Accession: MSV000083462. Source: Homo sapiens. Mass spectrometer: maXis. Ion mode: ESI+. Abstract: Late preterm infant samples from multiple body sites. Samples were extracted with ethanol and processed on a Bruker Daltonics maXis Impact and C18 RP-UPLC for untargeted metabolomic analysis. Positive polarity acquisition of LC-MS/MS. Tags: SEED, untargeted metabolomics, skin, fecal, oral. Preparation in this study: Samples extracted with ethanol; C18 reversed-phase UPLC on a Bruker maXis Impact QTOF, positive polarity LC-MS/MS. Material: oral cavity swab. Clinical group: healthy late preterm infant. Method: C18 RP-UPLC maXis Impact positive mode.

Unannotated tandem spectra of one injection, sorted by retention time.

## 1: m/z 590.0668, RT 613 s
155.081=0.028 174.071=0.057 175.070=0.033 175.132=0.022 203.093=0.024 232.113=0.029 233.113=0.025 365.147=0.023 389.245=0.031 409.265=0.023 447.291=0.028 467.309=0.020 505.336=0.029 590.067=1.000

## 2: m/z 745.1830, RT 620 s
175.134=0.079 186.124=0.123 380.247=0.095 409.267=0.083 438.289=0.104 438.788=0.089 447.294=0.152 467.309=0.115 496.330=0.102 505.326=0.115 525.352=0.087 737.495=0.102 738.498=0.078 745.182=1.000

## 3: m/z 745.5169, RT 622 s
99.081=0.105 175.133=0.113 380.247=0.096 380.754=0.158 389.255=0.127 409.266=0.155 438.289=0.210 438.791=0.160 447.292=0.151 467.311=0.144 525.354=0.114 554.378=0.112 679.461=0.128 745.513=1.000

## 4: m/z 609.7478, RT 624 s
175.133=0.030 203.093=0.033 204.085=0.030 249.064=0.039 313.200=0.031 365.136=0.045 389.252=0.040 429.285=0.036 438.290=0.045 445.277=0.047 447.291=0.052 467.310=0.045 563.373=0.063 609.745=1.000

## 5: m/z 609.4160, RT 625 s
99.081=0.033 115.075=0.033 117.091=0.029 174.071=0.040 175.132=0.030 203.095=0.029 371.236=0.036 389.247=0.036 409.268=0.034 438.790=0.026 447.290=0.049 496.326=0.029 563.379=0.050 609.414=1.000

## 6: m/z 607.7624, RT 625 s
115.075=0.449 117.090=0.795 155.076=0.352 174.071=0.567 203.093=0.428 233.173=0.399 262.136=0.365 389.253=0.795 438.291=0.607 445.276=0.416 447.293=1.000 467.310=0.392 505.332=0.939 563.374=0.738

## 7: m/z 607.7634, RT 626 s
117.091=0.785 174.070=0.678 175.134=0.405 232.113=0.587 249.064=0.412 389.253=0.814 409.266=0.564 438.291=0.422 445.272=0.487 447.292=0.756 467.310=0.506 496.337=0.426 505.333=0.965 563.373=1.000

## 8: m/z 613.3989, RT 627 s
174.072=0.082 203.091=0.088 232.114=0.064 247.046=0.073 249.059=0.095 305.089=0.063 307.104=0.064 365.144=0.076 423.186=0.070 609.750=0.405 610.019=0.066 610.085=1.000 610.419=0.555 610.753=0.228

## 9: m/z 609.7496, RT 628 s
117.090=0.049 174.073=0.052 203.093=0.026 232.111=0.028 249.062=0.028 331.208=0.028 380.248=0.027 389.250=0.048 438.289=0.041 447.293=0.083 467.313=0.034 505.338=0.055 563.381=0.048 609.749=1.000

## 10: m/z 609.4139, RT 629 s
174.072=0.049 203.091=0.033 232.113=0.044 249.064=0.039 261.135=0.031 313.197=0.030 380.245=0.030 389.253=0.053 438.288=0.034 447.292=0.065 467.305=0.034 505.336=0.054 563.374=0.050 609.414=1.000

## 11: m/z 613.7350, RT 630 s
174.072=0.313 203.093=0.138 232.112=0.190 249.060=0.167 307.102=0.245 365.141=0.134 423.191=0.134 481.231=0.161 563.374=0.177 609.747=0.174 610.083=0.775 610.416=1.000 610.752=0.450 611.084=0.170

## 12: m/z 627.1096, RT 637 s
117.090=0.331 371.238=0.145 387.234=0.137 389.249=0.269 409.269=0.232 438.287=0.217 438.789=0.165 447.292=0.336 496.334=0.168 505.332=0.199 506.341=0.145 563.379=0.155 621.417=0.180 624.037=1.000

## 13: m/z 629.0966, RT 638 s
117.090=0.048 175.132=0.055 232.112=0.042 389.251=0.061 409.266=0.068 438.286=0.064 447.291=0.081 467.303=0.038 496.330=0.038 505.334=0.060 525.352=0.033 563.377=0.057 621.414=0.077 629.095=1.000

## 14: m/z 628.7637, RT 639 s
115.076=0.035 203.092=0.062 232.114=0.043 380.250=0.038 389.249=0.086 409.271=0.036 438.287=0.043 447.292=0.096 467.308=0.055 496.333=0.046 505.335=0.067 563.377=0.082 621.416=0.077 628.763=1.000

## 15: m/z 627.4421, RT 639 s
117.091=0.499 175.131=0.257 203.092=0.322 380.245=0.466 389.253=0.729 409.267=0.272 438.291=0.391 447.290=0.780 467.312=0.413 496.336=0.284 505.335=0.560 563.381=0.541 621.420=0.495 624.033=1.000

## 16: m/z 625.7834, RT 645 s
117.092=0.115 380.249=0.079 389.252=0.134 409.266=0.083 447.293=0.176 496.331=0.072 505.333=0.184 540.007=0.098 541.009=0.078 563.377=0.108 621.419=0.111 622.029=0.550 623.032=1.000 624.031=0.164

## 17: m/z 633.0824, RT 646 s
174.072=0.332 203.093=0.273 249.062=0.222 261.135=0.134 365.146=0.215 423.191=0.136 447.294=0.142 563.378=0.185 621.419=0.168 629.102=0.141 629.431=0.787 629.765=1.000 630.100=0.459 630.438=0.212

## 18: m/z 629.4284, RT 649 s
117.091=0.118 175.132=0.099 313.198=0.079 331.206=0.085 371.240=0.082 380.240=0.081 389.247=0.111 409.265=0.085 447.292=0.105 467.308=0.109 505.333=0.142 563.378=0.149 621.420=0.137 629.432=1.000

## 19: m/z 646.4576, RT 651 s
115.075=0.229 117.092=0.284 175.133=0.320 186.122=0.233 313.198=0.252 337.104=1.000 380.243=0.245 389.253=0.298 409.269=0.270 438.291=0.284 447.290=0.595 505.336=0.512 563.371=0.352 621.414=0.506

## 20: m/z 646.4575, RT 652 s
115.075=0.291 117.090=0.367 175.132=0.421 337.106=1.000 380.246=0.433 389.249=0.478 409.271=0.474 438.290=0.418 447.293=0.571 467.308=0.429 496.328=0.443 505.333=0.726 563.380=0.455 621.418=0.456

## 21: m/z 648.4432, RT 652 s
117.092=0.085 337.103=0.484 338.107=0.074 380.247=0.072 389.249=0.098 409.267=0.104 438.287=0.072 447.294=0.121 467.313=0.082 496.327=0.059 505.338=0.093 563.380=0.062 621.420=0.070 648.443=1.000

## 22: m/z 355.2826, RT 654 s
105.035=0.079 115.963=0.054 355.282=1.000

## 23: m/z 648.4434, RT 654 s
117.092=0.060 175.133=0.066 337.104=0.276 371.241=0.050 380.245=0.053 389.251=0.096 409.268=0.076 438.289=0.067 447.289=0.105 467.308=0.085 505.335=0.075 563.374=0.065 621.417=0.111 648.444=1.000

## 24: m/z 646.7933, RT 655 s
117.091=0.642 175.132=0.497 186.122=0.346 233.175=0.332 337.105=0.804 380.247=0.549 389.250=0.661 409.268=0.535 438.289=0.475 447.292=1.000 467.309=0.423 505.334=0.919 563.375=0.741 621.422=0.551

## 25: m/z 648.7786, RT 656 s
117.092=0.084 175.132=0.071 313.200=0.075 337.104=0.328 389.250=0.149 409.268=0.123 438.289=0.116 447.292=0.137 467.308=0.110 496.331=0.082 505.337=0.131 563.377=0.127 621.420=0.169 648.779=1.000

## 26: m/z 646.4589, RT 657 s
117.091=0.684 175.133=0.408 186.124=0.362 337.105=0.395 380.246=0.414 389.249=0.767 409.266=0.679 438.288=0.664 447.294=1.000 467.310=0.497 496.330=0.610 505.336=0.908 563.375=0.742 621.420=0.812

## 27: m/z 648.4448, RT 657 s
117.091=0.061 175.133=0.037 337.105=0.181 380.247=0.053 389.251=0.097 409.267=0.068 438.288=0.067 447.292=0.100 467.307=0.050 496.331=0.045 505.335=0.102 563.377=0.076 621.418=0.089 648.444=1.000

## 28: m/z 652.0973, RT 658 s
174.071=0.061 203.092=0.058 232.115=0.068 249.061=0.089 337.104=0.559 338.109=0.111 563.379=0.060 621.420=0.071 648.114=0.063 648.444=0.842 648.779=1.000 649.114=0.590 649.448=0.226 649.784=0.050

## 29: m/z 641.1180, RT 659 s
117.090=0.676 175.132=0.458 186.122=0.392 380.246=0.422 389.250=0.669 409.272=0.555 438.291=0.481 438.793=0.312 447.292=1.000 467.309=0.418 496.336=0.394 505.335=0.694 563.376=0.617 621.417=0.596

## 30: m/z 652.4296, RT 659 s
174.072=0.168 203.093=0.148 232.112=0.108 249.065=0.180 307.103=0.118 337.105=1.000 338.108=0.201 365.145=0.106 447.292=0.101 621.419=0.116 648.448=0.102 648.782=0.703 649.111=0.861 649.446=0.423

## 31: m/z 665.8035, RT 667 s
117.090=0.951 175.131=0.555 371.242=0.374 389.251=0.593 409.268=0.600 409.767=0.356 438.291=0.704 447.292=1.000 467.309=0.520 496.332=0.436 505.334=0.873 563.374=0.873 621.421=0.660 622.424=0.328

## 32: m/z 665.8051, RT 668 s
117.091=0.675 175.134=0.493 371.242=0.487 380.246=0.692 389.251=0.899 409.268=0.685 438.291=0.863 447.293=1.000 467.307=0.889 496.331=0.751 505.334=0.973 563.378=0.820 564.378=0.496 621.417=0.763

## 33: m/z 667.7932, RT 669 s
117.091=0.085 175.134=0.073 380.249=0.072 389.249=0.095 409.266=0.080 438.287=0.071 447.294=0.098 448.297=0.054 467.308=0.079 496.333=0.087 505.332=0.092 563.377=0.094 621.415=0.087 667.791=1.000

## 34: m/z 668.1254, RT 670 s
117.090=0.098 175.132=0.085 380.243=0.128 389.251=0.128 409.268=0.157 438.289=0.102 438.789=0.098 447.292=0.175 467.310=0.126 496.329=0.105 505.336=0.170 563.375=0.150 621.420=0.138 668.124=1.000

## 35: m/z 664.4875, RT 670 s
117.091=0.801 175.133=0.782 233.175=0.500 331.211=0.471 380.248=0.467 389.251=1.000 409.267=0.837 438.289=0.642 447.292=0.852 467.311=0.874 496.330=0.432 505.334=0.883 563.377=0.977 621.419=0.748

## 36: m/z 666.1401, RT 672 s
117.091=0.718 175.133=0.550 371.241=0.403 380.247=0.567 389.249=0.876 409.266=0.582 438.289=0.597 447.294=0.938 467.307=0.602 496.328=0.429 505.335=1.000 525.351=0.449 563.377=0.752 621.419=0.806

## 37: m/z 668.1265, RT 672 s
117.091=0.096 175.133=0.074 380.248=0.083 389.251=0.133 409.269=0.113 438.288=0.101 447.293=0.159 467.309=0.153 467.813=0.082 496.335=0.093 505.335=0.157 563.377=0.154 621.418=0.171 668.126=1.000

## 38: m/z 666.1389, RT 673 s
117.090=0.838 175.133=0.517 186.124=0.394 380.246=0.420 389.251=0.771 409.266=0.573 438.287=0.803 438.789=0.426 447.293=0.908 467.308=0.642 496.330=0.559 505.335=1.000 563.376=0.684 621.417=0.693

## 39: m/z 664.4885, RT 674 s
117.091=0.572 175.133=0.648 233.173=0.400 351.225=0.371 380.246=0.510 389.251=0.790 409.268=0.500 438.288=0.627 447.293=1.000 467.309=0.587 496.328=0.489 505.334=0.824 563.378=0.771 621.423=0.632

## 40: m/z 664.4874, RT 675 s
117.090=0.477 175.132=0.507 380.247=0.505 389.250=0.865 409.267=0.557 438.287=0.523 447.292=1.000 467.310=0.532 467.807=0.322 496.327=0.445 505.334=0.773 525.352=0.325 563.376=0.610 621.416=0.729

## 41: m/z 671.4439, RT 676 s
174.072=0.053 209.031=0.033 232.114=0.060 247.046=0.033 249.065=0.040 365.144=0.039 447.293=0.037 563.383=0.036 667.454=0.059 667.792=0.751 668.124=1.000 668.462=0.644 668.795=0.183 669.130=0.080

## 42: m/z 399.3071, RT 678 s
115.964=0.030 133.974=0.046 248.067=0.032 264.099=0.037 271.113=0.037 278.083=0.024 352.679=0.147 353.672=0.040 399.309=1.000

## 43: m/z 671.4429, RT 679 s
174.072=0.066 203.094=0.050 209.033=0.035 232.114=0.038 505.333=0.036 563.382=0.038 621.411=0.042 655.351=0.035 667.457=0.050 667.793=0.794 668.127=1.000 668.461=0.677 668.792=0.226 669.132=0.061

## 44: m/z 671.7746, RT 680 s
174.071=0.113 203.091=0.118 232.115=0.068 249.066=0.067 307.095=0.062 481.232=0.067 505.336=0.062 563.374=0.100 621.418=0.081 667.797=0.128 668.125=1.000 668.462=0.675 668.796=0.485 669.121=0.160

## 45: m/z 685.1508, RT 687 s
117.090=0.902 175.132=0.582 371.242=0.464 380.246=0.833 389.249=0.738 409.268=0.995 438.287=0.673 447.289=1.000 467.307=0.608 496.327=0.532 505.336=0.888 563.376=0.772 621.416=0.645 679.460=0.937

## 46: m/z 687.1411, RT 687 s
117.091=0.085 175.135=0.062 380.248=0.069 389.251=0.093 409.269=0.102 438.289=0.084 447.293=0.090 467.308=0.072 496.331=0.056 505.330=0.100 563.379=0.076 621.420=0.091 679.461=0.096 687.139=1.000

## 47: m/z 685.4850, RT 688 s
117.091=0.915 175.133=0.682 186.123=0.457 389.251=0.723 409.267=0.712 438.290=0.973 447.292=0.969 467.310=0.691 496.330=0.553 505.334=0.884 525.352=0.487 563.378=0.758 621.418=0.705 679.461=1.000

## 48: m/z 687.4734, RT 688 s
117.091=0.124 380.246=0.120 389.251=0.110 409.268=0.084 438.286=0.145 447.292=0.121 467.310=0.125 496.330=0.113 505.332=0.151 525.350=0.092 563.376=0.117 621.419=0.096 679.461=0.140 687.473=1.000

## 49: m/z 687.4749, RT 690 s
117.091=0.105 380.245=0.086 389.253=0.112 409.268=0.137 438.289=0.178 447.291=0.161 467.311=0.107 496.332=0.120 505.333=0.110 525.350=0.097 563.374=0.129 621.421=0.079 679.460=0.139 687.473=1.000

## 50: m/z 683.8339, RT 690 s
117.091=0.787 175.132=0.448 380.246=0.431 389.249=0.748 409.266=0.548 438.289=0.726 438.788=0.449 447.293=1.000 467.311=0.600 505.335=0.705 525.355=0.426 563.377=0.600 621.420=0.573 679.460=0.728

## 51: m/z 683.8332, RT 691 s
117.091=0.833 175.132=0.493 186.124=0.543 380.246=0.597 389.252=0.670 409.266=0.688 438.288=0.795 447.291=0.951 467.312=0.617 496.329=0.566 505.333=1.000 563.379=0.791 621.419=0.642 679.461=0.892

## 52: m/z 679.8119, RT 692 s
117.091=0.162 175.134=0.139 337.105=0.454 338.108=0.134 365.135=1.000 366.139=0.233 389.251=0.161 409.266=0.146 438.287=0.146 447.293=0.250 467.310=0.160 505.334=0.169 563.378=0.246 621.417=0.189

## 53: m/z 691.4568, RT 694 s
99.081=0.139 232.112=0.188 249.061=0.082 447.287=0.085 563.379=0.110 597.326=0.078 655.356=0.098 679.461=0.095 687.144=0.125 687.471=0.138 687.807=1.000 688.141=0.783 688.474=0.343 691.461=0.082

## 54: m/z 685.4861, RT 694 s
117.091=0.826 175.133=0.732 380.245=0.651 389.253=0.914 409.269=0.720 438.287=0.688 447.293=1.000 467.310=0.848 496.331=0.784 505.334=0.885 525.351=0.536 563.377=0.868 621.417=0.901 679.461=0.892

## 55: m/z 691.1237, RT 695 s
99.080=0.058 174.071=0.079 175.069=0.055 203.092=0.068 209.033=0.060 232.115=0.059 261.135=0.078 563.374=0.058 621.414=0.056 687.139=0.194 687.473=1.000 687.805=0.941 688.139=0.522 688.474=0.146

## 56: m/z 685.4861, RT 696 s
117.090=0.487 175.132=0.449 186.122=0.448 389.250=0.667 409.268=0.643 438.287=0.520 447.292=1.000 467.310=0.453 496.329=0.563 505.331=0.731 525.351=0.419 563.375=0.574 621.418=0.640 679.460=0.943

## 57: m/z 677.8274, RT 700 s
117.091=0.086 175.132=0.053 337.103=0.604 338.108=0.063 365.136=1.000 366.139=0.159 380.243=0.065 389.252=0.069 409.771=0.077 438.291=0.084 447.295=0.105 467.311=0.079 505.333=0.068 621.418=0.056

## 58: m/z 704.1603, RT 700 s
117.090=0.089 175.132=0.133 365.136=1.000 366.141=0.177 380.246=0.072 387.240=0.091 389.252=0.086 409.265=0.115 445.282=0.066 447.291=0.121 467.825=0.073 496.332=0.069 505.332=0.078 621.417=0.086

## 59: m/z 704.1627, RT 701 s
117.092=0.126 175.133=0.197 186.122=0.141 365.137=1.000 366.139=0.217 380.250=0.198 409.266=0.105 447.295=0.161 495.313=0.099 496.334=0.151 525.351=0.194 563.376=0.233 621.423=0.109 679.457=0.179

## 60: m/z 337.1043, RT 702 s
115.964=0.068 133.974=0.040 335.180=0.198 337.104=1.000

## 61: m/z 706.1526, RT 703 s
365.135=0.957 366.140=0.207 389.249=0.123 409.269=0.113 438.287=0.118 447.291=0.100 467.313=0.106 496.332=0.083 505.331=0.092 525.356=0.105 563.371=0.096 621.415=0.112 679.466=0.116 706.152=1.000

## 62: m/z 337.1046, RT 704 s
115.963=0.082 335.180=0.200 337.104=1.000

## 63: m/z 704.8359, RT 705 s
117.090=0.193 157.122=0.136 175.135=0.204 365.135=1.000 366.140=0.160 409.270=0.219 438.288=0.234 447.291=0.252 467.308=0.252 496.332=0.184 505.334=0.217 563.376=0.185 621.419=0.193 679.454=0.214

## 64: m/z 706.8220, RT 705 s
365.136=0.683 366.137=0.162 380.247=0.092 389.251=0.133 409.271=0.091 438.291=0.138 447.297=0.094 467.308=0.144 496.330=0.171 505.336=0.094 525.356=0.109 621.420=0.124 679.459=0.094 706.820=1.000

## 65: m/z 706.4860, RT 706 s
117.090=0.066 365.135=0.404 389.251=0.098 409.267=0.098 438.291=0.064 447.293=0.083 467.311=0.097 496.328=0.055 505.333=0.069 525.351=0.056 563.381=0.063 621.416=0.063 679.451=0.065 706.485=1.000

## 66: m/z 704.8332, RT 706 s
117.091=0.218 175.132=0.195 365.135=1.000 371.241=0.162 380.249=0.249 389.251=0.320 409.266=0.163 438.288=0.298 447.291=0.309 467.311=0.265 505.336=0.228 563.374=0.178 621.416=0.208 679.458=0.222

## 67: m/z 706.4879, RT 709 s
365.135=0.204 380.247=0.057 389.251=0.065 409.268=0.061 438.292=0.090 438.790=0.047 447.293=0.071 467.310=0.060 496.333=0.080 505.335=0.086 563.376=0.056 621.420=0.067 679.464=0.067 706.488=1.000

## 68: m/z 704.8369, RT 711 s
117.091=0.478 365.137=1.000 380.246=0.381 389.252=0.509 409.268=0.437 438.288=0.522 447.293=0.759 467.309=0.527 496.327=0.382 505.334=0.522 525.352=0.322 563.378=0.539 621.421=0.510 679.464=0.532

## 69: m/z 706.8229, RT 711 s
117.091=0.067 365.135=0.285 380.246=0.100 389.251=0.100 409.266=0.130 438.292=0.156 438.790=0.074 447.294=0.130 467.308=0.108 496.335=0.090 505.331=0.093 621.421=0.087 679.463=0.111 706.821=1.000

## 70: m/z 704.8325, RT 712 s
117.091=0.693 175.133=0.468 365.136=1.000 389.250=0.569 409.269=0.545 438.287=0.612 447.296=0.737 467.313=0.593 496.329=0.508 505.333=0.551 525.351=0.440 563.375=0.503 621.419=0.591 679.458=0.568

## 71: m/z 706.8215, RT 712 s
117.090=0.075 365.136=0.243 380.246=0.077 389.252=0.076 409.266=0.085 438.289=0.110 447.292=0.100 467.308=0.100 467.809=0.080 505.336=0.093 563.375=0.074 621.419=0.078 679.461=0.091 706.821=1.000

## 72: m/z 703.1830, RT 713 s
117.091=0.873 365.136=0.710 380.244=0.754 389.253=0.779 409.266=0.852 438.290=0.683 447.293=1.000 467.308=0.752 496.329=0.797 505.331=0.743 525.352=0.563 563.378=0.667 621.421=0.585 679.462=0.953

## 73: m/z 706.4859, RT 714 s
117.091=0.047 365.136=0.132 380.248=0.055 389.251=0.066 409.268=0.056 438.290=0.080 447.293=0.073 467.309=0.052 467.811=0.046 496.331=0.068 505.335=0.056 621.417=0.055 679.463=0.066 706.487=1.000

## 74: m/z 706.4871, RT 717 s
117.091=0.043 365.135=0.156 380.243=0.040 389.250=0.051 409.265=0.063 438.289=0.072 447.290=0.072 467.311=0.064 505.334=0.053 525.349=0.041 563.380=0.037 621.418=0.057 679.460=0.050 706.487=1.000

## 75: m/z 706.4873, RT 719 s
117.091=0.048 175.133=0.043 365.135=0.180 389.251=0.050 409.269=0.051 438.288=0.065 447.293=0.070 467.311=0.051 505.332=0.052 525.352=0.043 563.378=0.047 621.418=0.042 679.463=0.051 706.487=1.000

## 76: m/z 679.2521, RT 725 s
243.096=0.023 337.105=0.540 338.109=0.099 365.136=1.000 366.139=0.286 367.143=0.040

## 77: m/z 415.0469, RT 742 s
105.034=0.331 106.037=0.040 149.059=1.000 150.064=0.086 150.983=0.159 177.000=0.040 195.010=0.097 212.985=0.112 220.987=0.037 239.001=0.178 240.004=0.038 257.011=0.049 265.019=0.044 283.026=0.270

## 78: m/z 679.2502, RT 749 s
337.104=0.528 338.110=0.124 365.136=1.000 366.140=0.193 367.143=0.027 391.089=0.041
